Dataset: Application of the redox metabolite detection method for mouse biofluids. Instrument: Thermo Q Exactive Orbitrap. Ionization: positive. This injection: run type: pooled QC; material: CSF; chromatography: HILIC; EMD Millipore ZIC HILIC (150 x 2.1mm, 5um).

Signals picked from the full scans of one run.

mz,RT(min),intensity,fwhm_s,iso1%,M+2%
221.138,1.55,2.9e4,59,-,-
480.234,1.55,2.8e4,18,-,-
112.076,1.55,2.5e4,18,-,-
274.910,1.57,7.2e4,74,-,-
139.050,1.57,4.2e4,117,-,-
241.154,1.57,4.0e4,39,-,-
121.040,1.57,3.2e4,26,-,-
101.107,1.57,3.1e4,11,-,-
738.659,1.57,2.9e4,33,-,-
355.284,1.57,2.8e4,12,-,-
172.097,1.57,2.7e4,15,-,-
118.086,1.57,2.7e4,8,-,-
517.389,1.57,2.6e4,15,-,-
450.369,1.57,2.4e4,18,-,-
126.128,1.57,2.4e4,12,-,-
96.044,1.57,2.3e4,11,-,-
806.721,1.60,3.3e4,66,-,-
278.269,1.60,3.3e4,23,-,-
473.343,1.60,3.3e4,6,-,-
713.647,1.60,2.8e4,32,-,-
262.165,1.60,2.6e4,20,-,-
193.159,1.60,2.4e4,14,-,-
210.170,1.60,2.1e4,12,-,-
165.113,1.62,3.8e4,65,-,-
400.305,1.62,3.7e4,69,-,-
244.190,1.62,3.3e4,51,-,-
364.136,1.65,3.9e4,59,-,-
142.086,1.65,2.8e4,48,-,-
220.177,1.65,2.2e4,21,-,-
87.044,1.65,2.2e4,12,-,-
168.946,1.67,7.3e4,74,-,-
340.882,1.67,3.2e4,45,-,-
164.067,1.70,2.6e4,9,-,-
289.273,1.72,3.1e4,42,-,-
112.087,1.72,2.4e4,26,-,-
197.154,1.75,2.2e4,12,-,-
287.221,1.80,3.8e4,21,-,-
449.294,1.80,3.8e4,59,-,-
400.253,1.80,3.4e4,51,-,-
657.585,1.80,3.0e4,47,-,-
